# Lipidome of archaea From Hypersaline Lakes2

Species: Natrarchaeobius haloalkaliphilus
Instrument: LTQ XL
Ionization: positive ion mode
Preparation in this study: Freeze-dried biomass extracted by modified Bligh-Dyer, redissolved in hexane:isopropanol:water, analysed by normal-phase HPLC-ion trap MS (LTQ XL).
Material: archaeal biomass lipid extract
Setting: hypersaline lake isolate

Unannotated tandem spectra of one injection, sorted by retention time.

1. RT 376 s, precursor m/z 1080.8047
1. 231.172/31
2. 233.115/172
3. 271.312/32
4. 291.200/240
5. 292.231/26
6. 349.245/179
7. 350.338/35
8. 405.295/24
9. 407.270/189
10. 408.368/23
11. 465.295/196
12. 466.346/30
13. 483.442/36
14. 523.141/131
15. 524.287/24
16. 541.597/24
17. 581.263/149
18. 582.271/31
19. 599.439/31
20. 627.653/32
21. 639.326/111
22. 640.296/39
23. 657.504/25
24. 697.267/89
25. 698.430/23
26. 715.422/25
27. 755.385/61
28. 756.258/29
29. 813.390/37
30. 814.152/23
31. 871.543/29
32. 889.459/21
33. 930.568/20
34. 1005.718/32
35. 1063.606/999
36. 1064.700/459

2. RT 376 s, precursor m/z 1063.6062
1. 215.208/31
2. 232.977/299
3. 291.190/919
4. 347.391/52
5. 349.252/999
6. 367.387/41
7. 407.460/346
8. 425.104/34
9. 441.458/37
10. 465.373/807
11. 521.369/37
12. 523.417/615
13. 541.411/104
14. 542.453/29
15. 566.480/179
16. 581.227/638
17. 599.217/455
18. 639.427/501
19. 640.355/36
20. 657.948/147
21. 697.266/319
22. 698.076/33
23. 715.401/219
24. 755.225/485
25. 773.586/127
26. 813.364/173
27. 814.267/43
28. 831.466/29
29. 889.557/66
30. 927.680/61
31. 947.678/45
32. 1005.541/122
33. 1042.952/79

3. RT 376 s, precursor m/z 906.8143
1. 231.098/26
2. 233.115/169
3. 291.143/154
4. 292.222/23
5. 349.182/149
6. 350.263/26
7. 367.303/33
8. 407.160/117
9. 408.183/24
10. 425.457/26
11. 464.672/28
12. 465.274/96
13. 466.359/23
14. 483.247/27
15. 523.211/123
16. 541.389/35
17. 581.188/71
18. 599.469/46
19. 639.342/63
20. 697.535/23
21. 715.528/21
22. 889.458/999
23. 890.495/398

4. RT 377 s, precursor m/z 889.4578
1. 191.173/59
2. 217.268/95
3. 233.112/963
4. 234.087/143
5. 274.954/64
6. 288.303/70
7. 289.234/64
8. 291.142/820
9. 292.012/63
10. 309.229/88
11. 347.334/65
12. 349.228/999
13. 367.325/96
14. 407.219/771
15. 408.073/100
16. 425.444/242
17. 464.784/154
18. 465.415/503
19. 483.456/75
20. 522.606/189
21. 523.440/281
22. 541.533/311
23. 581.156/674
24. 582.275/109
25. 599.563/210
26. 600.558/62
27. 638.904/205
28. 639.637/145
29. 657.467/194
30. 697.282/202
31. 698.405/106
32. 755.261/161
33. 773.460/114
34. 813.526/84
35. 831.547/285
36. 871.342/139

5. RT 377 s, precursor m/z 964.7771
1. 231.161/24
2. 233.137/183
3. 291.189/189
4. 292.297/20
5. 349.161/159
6. 350.271/21
7. 407.203/171
8. 408.289/34
9. 425.411/29
10. 465.217/137
11. 466.274/29
12. 483.539/37
13. 523.355/102
14. 524.370/25
15. 541.443/29
16. 581.306/96
17. 599.394/31
18. 639.322/64
19. 657.462/27
20. 697.247/80
21. 715.450/25
22. 755.198/39
23. 947.497/999
24. 948.530/381

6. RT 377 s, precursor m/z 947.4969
1. 217.141/30
2. 231.287/186
3. 233.232/999
4. 251.129/38
5. 271.044/83
6. 291.204/454
7. 309.230/94
8. 332.936/37
9. 349.169/595
10. 350.407/47
11. 367.407/187
12. 407.345/577
13. 425.302/81
14. 462.823/28
15. 465.305/568
16. 483.261/209
17. 486.832/120
18. 523.348/315
19. 541.457/204
20. 542.665/45
21. 581.455/606
22. 599.483/266
23. 637.556/54
24. 639.522/222
25. 657.437/123
26. 697.369/406
27. 698.718/29
28. 715.547/185
29. 755.151/122
30. 774.660/34
31. 813.328/163
32. 871.463/108
33. 872.293/42
34. 889.669/178
35. 926.380/48
36. 929.079/319

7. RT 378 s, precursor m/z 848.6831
1. 175.130/61
2. 231.106/23
3. 233.241/123
4. 291.201/130
5. 292.287/20
6. 349.160/132
7. 407.116/113
8. 408.107/20
9. 425.357/28
10. 465.206/99
11. 466.244/22
12. 483.408/34
13. 523.271/78
14. 524.409/24
15. 541.491/32
16. 581.308/53
17. 599.576/22
18. 639.268/29
19. 773.557/24
20. 831.550/999
21. 832.600/369

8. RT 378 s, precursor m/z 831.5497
1. 173.106/59
2. 175.192/372
3. 233.082/999
4. 249.307/33
5. 275.026/36
6. 291.247/770
7. 333.299/62
8. 349.161/856
9. 350.284/100
10. 367.438/223
11. 391.264/41
12. 405.107/32
13. 407.216/843
14. 408.050/121
15. 425.411/202
16. 465.278/751
17. 465.975/58
18. 483.472/334
19. 484.442/50
20. 523.189/491
21. 524.347/138
22. 541.502/216
23. 581.245/516
24. 582.114/51
25. 599.336/255
26. 639.245/221
27. 640.245/101
28. 657.498/66
29. 697.166/79
30. 697.772/32
31. 742.449/43
32. 755.599/146
33. 773.617/202
34. 774.523/117
35. 811.303/51
36. 813.693/35

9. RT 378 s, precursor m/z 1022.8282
1. 233.145/176
2. 291.195/211
3. 349.200/150
4. 407.273/135
5. 464.696/24
6. 465.318/166
7. 466.159/27
8. 483.353/31
9. 523.321/132
10. 524.402/24
11. 541.323/36
12. 581.354/128
13. 582.403/22
14. 599.471/28
15. 639.336/92
16. 640.353/20
17. 657.348/31
18. 697.372/84
19. 715.504/27
20. 755.439/61
21. 773.514/21
22. 813.468/25
23. 947.618/41
24. 987.512/22
25. 1005.114/70
26. 1005.716/999
27. 1006.702/351

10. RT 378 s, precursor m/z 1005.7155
1. 230.903/117
2. 233.271/890
3. 291.206/815
4. 292.287/102
5. 309.377/60
6. 333.253/137
7. 349.298/999
8. 367.202/95
9. 407.233/847
10. 408.323/58
11. 425.447/261
12. 447.446/102
13. 465.459/472
14. 523.323/583
15. 524.555/383
16. 541.669/46
17. 581.447/532
18. 582.531/94
19. 589.749/87
20. 599.471/421
21. 639.353/341
22. 657.487/252
23. 658.406/61
24. 697.319/518
25. 715.667/66
26. 717.059/50
27. 755.453/266
28. 757.914/88
29. 813.294/271
30. 831.810/63
31. 871.598/214
32. 929.646/134
33. 947.602/160
34. 948.687/218
35. 987.487/56
36. 1003.935/98

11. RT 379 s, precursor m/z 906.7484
1. 231.265/26
2. 233.113/165
3. 291.190/133
4. 292.260/20
5. 349.266/122
6. 350.251/23
7. 407.204/149
8. 408.358/21
9. 425.290/31
10. 465.262/140
11. 483.415/36
12. 523.203/109
13. 524.331/32
14. 541.398/40
15. 581.388/76
16. 599.333/28
17. 639.394/54
18. 697.360/26
19. 831.474/23
20. 889.506/999
21. 890.506/371

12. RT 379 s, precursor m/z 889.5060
1. 233.221/756
2. 234.074/65
3. 251.038/40
4. 288.948/121
5. 291.122/801
6. 293.147/55
7. 346.917/52
8. 349.095/705
9. 367.194/249
10. 407.172/999
11. 408.276/78
12. 425.497/114
13. 465.244/414
14. 466.267/54
15. 483.358/244
16. 523.128/444
17. 524.137/94
18. 541.539/297
19. 542.503/102
20. 581.385/506
21. 582.201/147
22. 599.431/184
23. 600.454/82
24. 639.239/314
25. 640.293/123
26. 657.373/136
27. 696.799/47
28. 697.458/172
29. 715.309/96
30. 716.634/47
31. 754.883/35
32. 755.663/119
33. 823.703/39
34. 831.636/110
35. 832.699/38
36. 870.257/90

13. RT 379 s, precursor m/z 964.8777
1. 231.102/23
2. 233.166/197
3. 234.244/26
4. 291.155/162
5. 349.113/156
6. 407.190/167
7. 425.499/33
8. 465.152/127
9. 466.246/23
10. 483.489/31
11. 523.188/108
12. 541.450/35
13. 581.272/103
14. 582.346/28
15. 599.434/28
16. 639.332/50
17. 657.520/27
18. 697.304/47
19. 889.392/30
20. 947.495/999
21. 948.503/385

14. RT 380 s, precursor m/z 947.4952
1. 217.159/49
2. 231.006/182
3. 233.151/814
4. 235.228/48
5. 288.883/32
6. 290.201/44
7. 291.215/999
8. 332.979/39
9. 347.066/52
10. 349.190/826
11. 367.346/118
12. 405.431/83
13. 407.123/703
14. 408.349/134
15. 425.410/338
16. 465.251/619
17. 483.336/229
18. 523.169/508
19. 524.579/102
20. 541.441/177
21. 580.766/217
22. 581.454/710
23. 599.462/129
24. 600.566/120
25. 639.304/628
26. 657.653/84
27. 697.425/394
28. 715.393/65
29. 755.504/253
30. 773.301/71
31. 813.288/80
32. 831.445/132
33. 832.782/34
34. 871.857/67
35. 889.464/319
36. 890.552/130

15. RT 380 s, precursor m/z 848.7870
1. 231.154/20
2. 233.146/150
3. 291.178/121
4. 292.335/23
5. 349.195/135
6. 407.256/130
7. 408.318/26
8. 425.370/24
9. 465.214/126
10. 466.208/22
11. 483.238/29
12. 523.251/75
13. 524.386/22
14. 541.369/29
15. 581.445/33
16. 639.338/39
17. 657.520/21
18. 697.202/22
19. 831.538/999
20. 832.547/377

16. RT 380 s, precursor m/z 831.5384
1. 177.214/31
2. 217.191/49
3. 231.061/96
4. 233.223/816
5. 251.214/29
6. 271.250/70
7. 275.231/75
8. 288.982/43
9. 291.188/657
10. 292.305/76
11. 309.123/47
12. 347.020/58
13. 349.260/999
14. 367.455/125
15. 407.192/657
16. 408.394/47
17. 425.399/135
18. 465.150/620
19. 466.207/93
20. 483.403/357
21. 523.100/380
22. 524.335/47
23. 541.558/263
24. 542.473/42
25. 581.201/375
26. 582.274/49
27. 599.514/173
28. 639.437/145
29. 657.469/64
30. 697.434/237
31. 715.543/102
32. 755.455/142
33. 756.704/34
34. 773.572/196
35. 774.515/155
36. 813.443/102

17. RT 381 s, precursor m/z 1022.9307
1. 231.088/25
2. 233.158/190
3. 291.206/165
4. 292.200/21
5. 349.189/157
6. 350.263/20
7. 407.192/167
8. 408.229/27
9. 465.200/120
10. 466.207/23
11. 483.421/39
12. 523.279/131
13. 524.363/21
14. 541.359/44
15. 581.207/114
16. 582.309/32
17. 599.459/32
18. 639.318/114
19. 640.347/23
20. 697.405/65
21. 755.642/56
22. 813.494/36
23. 871.562/31
24. 947.407/22
25. 1005.561/999
26. 1006.580/360

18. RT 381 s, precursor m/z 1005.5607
1. 231.041/301
2. 233.191/694
3. 271.316/108
4. 291.303/999
5. 292.170/71
6. 349.378/504
7. 367.235/108
8. 407.171/695
9. 408.366/114
10. 447.351/60
11. 464.831/120
12. 465.497/432
13. 466.238/91
14. 483.381/67
15. 523.140/326
16. 541.559/209
17. 542.237/61
18. 581.069/241
19. 582.117/181
20. 639.279/481
21. 657.530/237
22. 697.106/559
23. 698.400/64
24. 705.922/151
25. 715.611/80
26. 754.975/92
27. 755.592/127
28. 773.610/108
29. 813.356/162
30. 814.459/72
31. 831.657/158
32. 870.998/127
33. 871.693/232
34. 929.333/152
35. 947.696/335
36. 987.406/77

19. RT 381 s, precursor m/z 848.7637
1. 231.168/21
2. 233.139/162
3. 291.199/145
4. 349.274/126
5. 367.410/27
6. 407.172/140
7. 425.429/23
8. 465.192/103
9. 483.414/32
10. 523.203/93
11. 541.451/34
12. 581.249/48
13. 639.317/36
14. 697.279/20
15. 773.545/21
16. 831.547/999
17. 832.564/419

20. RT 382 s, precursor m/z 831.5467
1. 175.135/245
2. 231.291/111
3. 233.143/999
4. 251.308/31
5. 271.307/54
6. 288.867/87
7. 291.115/877
8. 292.059/33
9. 333.201/33
10. 347.145/34
11. 349.206/599
12. 350.320/54
13. 367.366/82
14. 391.108/29
15. 407.133/670
16. 408.165/68
17. 425.393/191
18. 465.100/519
19. 466.310/45
20. 483.428/178
21. 523.254/329
22. 524.241/74
23. 541.458/246
24. 581.454/261
25. 582.419/64
26. 599.461/126
27. 600.559/41
28. 639.051/176
29. 640.545/31
30. 657.496/62
31. 658.475/49
32. 697.497/135
33. 715.347/120
34. 755.497/80
35. 773.563/160
36. 813.509/35

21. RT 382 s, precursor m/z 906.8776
1. 231.238/26
2. 233.191/171
3. 291.210/155
4. 292.214/28
5. 349.259/150
6. 367.411/21
7. 407.203/151
8. 408.360/34
9. 425.367/22
10. 465.226/137
11. 466.304/29
12. 483.481/35
13. 523.278/117
14. 524.302/21
15. 541.403/31
16. 581.264/78
17. 582.308/21
18. 599.420/25
19. 639.346/51
20. 697.470/31
21. 755.488/29
22. 889.504/999
23. 890.568/423
24. 891.523/21

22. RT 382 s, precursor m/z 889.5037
1. 175.178/41
2. 231.001/137
3. 233.193/966
4. 250.984/40
5. 291.211/999
6. 292.367/92
7. 349.168/973
8. 350.236/167
9. 367.097/93
10. 368.208/54
11. 407.234/730
12. 407.952/65
13. 425.362/425
14. 464.369/86
15. 465.345/816
16. 466.483/187
17. 483.518/343
18. 484.511/59
19. 523.310/877
20. 524.346/44
21. 541.415/300
22. 542.342/70
23. 581.264/643
24. 582.415/159
25. 599.327/416
26. 639.431/466
27. 657.539/266
28. 697.300/368
29. 698.417/108
30. 715.057/90
31. 715.806/61
32. 755.066/83
33. 773.745/40
34. 831.425/260
35. 869.473/80
36. 871.382/34

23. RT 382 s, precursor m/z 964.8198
1. 231.173/30
2. 233.118/190
3. 289.224/23
4. 291.126/181
5. 349.109/145
6. 407.105/162
7. 408.215/26
8. 465.202/199
9. 483.450/34
10. 523.195/106
11. 524.244/32
12. 541.388/40
13. 581.277/88
14. 599.524/34
15. 639.282/84
16. 657.452/21
17. 697.336/52
18. 755.338/30
19. 889.473/27
20. 947.499/999
21. 948.569/361

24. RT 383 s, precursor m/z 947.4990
1. 231.214/142
2. 233.194/771
3. 271.329/123
4. 290.704/184
5. 291.316/728
6. 309.129/100
7. 349.225/999
8. 350.119/164
9. 367.424/128
10. 405.380/211
11. 407.097/865
12. 408.326/86
13. 425.427/159
14. 445.329/106
15. 465.344/569
16. 466.367/117
17. 483.231/263
18. 523.158/650
19. 541.568/202
20. 581.325/562
21. 599.346/146
22. 600.004/116
23. 639.299/475
24. 640.298/206
25. 657.525/183
26. 697.282/505
27. 715.485/191
28. 755.114/213
29. 755.735/101
30. 773.449/130
31. 795.257/138
32. 813.570/340
33. 871.499/87
34. 889.598/176
35. 890.623/104
36. 929.441/125

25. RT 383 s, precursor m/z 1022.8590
1. 231.106/26
2. 233.128/214
3. 234.243/21
4. 289.016/21
5. 291.116/190
6. 349.095/174
7. 407.265/153
8. 408.163/34
9. 425.282/22
10. 465.226/173
11. 466.199/41
12. 483.488/24
13. 523.308/133
14. 524.273/32
15. 541.335/30
16. 581.249/104
17. 582.326/31
18. 599.575/30
19. 639.246/86
20. 640.191/30
21. 657.590/45
22. 697.359/85
23. 698.340/23
24. 715.570/33
25. 755.507/54
26. 773.494/27
27. 813.258/26
28. 814.534/31
29. 831.593/29
30. 947.659/34
31. 948.560/21
32. 1005.573/999
33. 1006.614/420

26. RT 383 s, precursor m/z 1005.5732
1. 231.132/55
2. 273.005/79
3. 289.055/53
4. 290.331/63
5. 291.147/451
6. 349.324/795
7. 406.753/322
8. 407.455/643
9. 425.162/168
10. 444.142/135
11. 449.029/60
12. 463.360/53
13. 464.551/118
14. 465.406/999
15. 466.374/127
16. 523.408/863
17. 541.441/291
18. 581.461/795
19. 582.658/98
20. 599.710/83
21. 600.539/51
22. 618.807/88
23. 640.469/62
24. 657.537/70
25. 673.399/93
26. 697.374/93
27. 715.462/548
28. 716.462/74
29. 755.447/525
30. 813.386/290
31. 814.100/127
32. 831.736/205
33. 871.474/66
34. 947.722/625
35. 965.079/101
36. 987.201/54

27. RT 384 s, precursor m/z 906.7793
1. 231.213/28
2. 233.185/159
3. 291.219/153
4. 349.197/121
5. 367.299/20
6. 407.205/153
7. 425.448/24
8. 465.282/132
9. 466.359/31
10. 483.334/31
11. 523.257/121
12. 524.264/26
13. 541.343/41
14. 581.321/64
15. 582.383/21
16. 599.411/32
17. 639.381/56
18. 640.337/29
19. 657.350/24
20. 697.243/30
21. 755.404/20
22. 831.609/27
23. 889.537/999
24. 890.536/386

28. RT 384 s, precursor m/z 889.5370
1. 231.216/62
2. 233.149/999
3. 234.165/53
4. 271.224/222
5. 289.223/85
6. 291.205/781
7. 292.135/72
8. 349.151/665
9. 350.156/110
10. 367.439/82
11. 407.082/702
12. 408.015/122
13. 425.417/80
14. 465.212/768
15. 466.302/138
16. 483.306/260
17. 523.215/420
18. 524.356/77
19. 541.544/388
20. 542.674/54
21. 581.310/372
22. 582.345/69
23. 599.555/235
24. 639.267/562
25. 640.435/61
26. 657.283/55
27. 658.667/57
28. 697.204/206
29. 715.504/169
30. 755.328/109
31. 773.530/54
32. 813.486/55
33. 831.398/356
34. 832.659/117
35. 871.693/129
36. 872.616/52

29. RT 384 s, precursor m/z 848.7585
1. 175.209/70
2. 233.218/170
3. 291.142/168
4. 292.211/24
5. 349.164/142
6. 350.320/24
7. 407.168/130
8. 408.435/31
9. 425.289/32
10. 465.225/102
11. 466.319/24
12. 483.457/39
13. 523.208/92
14. 524.414/25
15. 541.410/49
16. 581.208/66
17. 599.414/21
18. 639.265/48
19. 773.452/22
20. 831.530/999
21. 832.582/416

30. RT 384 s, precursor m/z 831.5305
1. 176.209/46
2. 177.186/45
3. 231.092/54
4. 233.272/866
5. 234.148/38
6. 251.081/60
7. 271.158/46
8. 289.243/52
9. 291.269/999
10. 292.305/85
11. 293.295/102
12. 309.221/45
13. 347.321/46
14. 349.294/653
15. 350.292/143
16. 367.301/54
17. 407.307/852
18. 408.401/99
19. 425.231/319
20. 465.254/454
21. 465.892/42
22. 483.371/226
23. 523.349/441
24. 524.353/88
25. 541.506/277
26. 581.254/535
27. 599.426/211
28. 639.334/193
29. 657.580/191
30. 697.381/104
31. 715.473/65
32. 716.249/60
33. 755.521/81
34. 773.474/221
35. 813.758/48
36. 814.800/40

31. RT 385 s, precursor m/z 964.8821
1. 231.171/27
2. 233.215/199
3. 234.253/23
4. 291.295/144
5. 349.212/167
6. 350.287/27
7. 367.268/22
8. 407.186/160
9. 425.277/27
10. 465.228/144
11. 466.308/23
12. 483.515/35
13. 523.307/96
14. 524.438/21
15. 541.395/31
16. 581.250/85
17. 582.315/28
18. 599.571/33
19. 639.338/81
20. 657.427/43
21. 697.179/53
22. 698.359/22
23. 755.254/30
24. 813.522/21
25. 889.685/21
26. 947.582/999
27. 948.584/388

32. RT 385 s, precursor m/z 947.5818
1. 231.228/137
2. 233.179/764
3. 289.095/59
4. 291.138/999
5. 309.340/175
6. 333.128/72
7. 347.309/81
8. 349.167/936
9. 350.325/84
10. 367.195/164
11. 407.173/831
12. 408.224/268
13. 425.341/223
14. 462.989/41
15. 465.241/881
16. 466.151/57
17. 483.442/119
18. 523.158/880
19. 524.278/55
20. 541.544/177
21. 542.400/79
22. 581.476/604
23. 582.525/113
24. 599.476/245
25. 639.156/352
26. 640.240/95
27. 657.616/161
28. 697.382/360
29. 715.552/142
30. 755.489/237
31. 756.398/61
32. 773.578/89
33. 813.437/172
34. 831.428/53
35. 871.754/231
36. 889.570/226

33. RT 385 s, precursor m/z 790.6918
1. 175.065/77
2. 233.188/140
3. 291.202/124
4. 349.135/111
5. 407.193/127
6. 408.327/23
7. 425.441/37
8. 465.210/88
9. 466.296/22
10. 483.461/36
11. 523.266/57
12. 541.512/26
13. 581.277/35
14. 715.575/25
15. 773.562/999
16. 774.645/339

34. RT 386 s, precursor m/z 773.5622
1. 173.100/71
2. 231.211/105
3. 233.126/999
4. 235.293/33
5. 271.202/36
6. 275.200/40
7. 289.281/20
8. 291.256/821
9. 310.261/21
10. 330.842/21
11. 347.221/60
12. 349.174/700
13. 350.230/136
14. 367.427/120
15. 407.224/626
16. 408.316/57
17. 426.464/38
18. 465.177/619
19. 466.391/33
20. 483.284/159
21. 484.463/25
22. 523.248/396
23. 524.402/101
24. 541.417/166
25. 581.287/254
26. 582.288/46
27. 599.513/104
28. 600.567/25
29. 639.364/110
30. 640.225/35
31. 657.468/66
32. 697.475/78
33. 715.428/130
34. 716.733/25
35. 755.473/43

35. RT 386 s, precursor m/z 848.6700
1. 175.168/62
2. 233.193/194
3. 291.170/116
4. 349.189/140
5. 407.201/131
6. 408.203/21
7. 425.359/26
8. 465.209/96
9. 466.326/23
10. 483.397/28
11. 523.324/88
12. 524.276/23
13. 541.414/38
14. 581.198/63
15. 639.301/34
16. 657.514/20
17. 773.604/20
18. 831.565/999
19. 832.622/311

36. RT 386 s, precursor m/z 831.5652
1. 173.141/74
2. 175.079/447
3. 217.115/54
4. 231.236/88
5. 233.247/999
6. 234.191/79
7. 271.276/123
8. 274.749/36
9. 291.170/931
10. 292.179/55
11. 347.280/40
12. 349.231/711
13. 350.208/48
14. 407.190/864
15. 408.432/83
16. 425.506/284
17. 465.169/487
18. 466.485/102
19. 483.544/249
20. 523.070/524
21. 524.288/140
22. 541.467/279
23. 580.881/85
24. 581.522/365
25. 599.562/143
26. 639.225/130
27. 640.070/46
28. 657.310/158
29. 697.249/174
30. 698.444/82
31. 715.540/48
32. 755.313/75
33. 756.443/38
34. 773.513/249
35. 774.609/79
36. 813.673/100

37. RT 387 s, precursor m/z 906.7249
1. 231.138/24
2. 233.222/166
3. 291.202/181
4. 292.281/27
5. 349.134/145
6. 350.262/21
7. 407.159/137
8. 408.312/22
9. 425.423/44
10. 465.202/122
11. 466.258/36
12. 483.352/35
13. 523.175/118
14. 524.288/25
15. 541.549/36
16. 581.245/94
17. 599.444/41
18. 639.397/71
19. 640.357/22
20. 657.519/28
21. 697.145/32
22. 831.532/24
23. 889.547/999
24. 890.602/437

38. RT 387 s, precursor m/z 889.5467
1. 231.067/181
2. 233.188/610
3. 289.081/92
4. 291.178/644
5. 349.310/818
6. 350.291/48
7. 367.258/109
8. 405.259/26
9. 407.128/721
10. 408.468/35
11. 423.185/39
12. 425.261/98
13. 465.302/999
14. 466.164/55
15. 483.320/149
16. 484.455/45
17. 523.351/607
18. 524.491/60
19. 541.311/154
20. 542.404/78
21. 581.497/245
22. 582.475/31
23. 599.472/376
24. 639.284/370
25. 639.999/38
26. 657.830/135
27. 658.633/113
28. 697.268/316
29. 715.454/178
30. 716.211/31
31. 755.334/92
32. 756.346/85
33. 813.234/61
34. 814.607/62
35. 831.566/235
36. 832.652/30

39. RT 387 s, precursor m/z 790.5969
1. 175.139/83
2. 233.088/139
3. 291.089/130
4. 349.217/94
5. 367.368/26
6. 407.131/124
7. 425.457/27
8. 465.210/97
9. 466.285/23
10. 483.529/33
11. 523.280/73
12. 541.489/28
13. 581.254/39
14. 715.568/28
15. 773.475/999
16. 774.520/330

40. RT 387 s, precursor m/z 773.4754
1. 173.210/126
2. 175.049/627
3. 176.098/44
4. 177.161/33
5. 217.177/52
6. 231.248/191
7. 233.211/960
8. 234.275/87
9. 251.257/37
10. 289.245/53
11. 291.303/828
12. 309.287/86
13. 331.201/44
14. 349.130/803
15. 350.223/83
16. 367.357/279
17. 407.257/999
18. 408.398/68
19. 425.418/303
20. 426.477/35
21. 465.090/832
22. 466.367/89
23. 483.482/277
24. 523.341/421
25. 524.398/49
26. 541.293/216
27. 581.219/296
28. 582.570/40
29. 599.470/208
30. 639.444/212
31. 657.359/133
32. 658.447/49
33. 697.085/36
34. 715.488/233
35. 716.505/83
36. 755.309/59
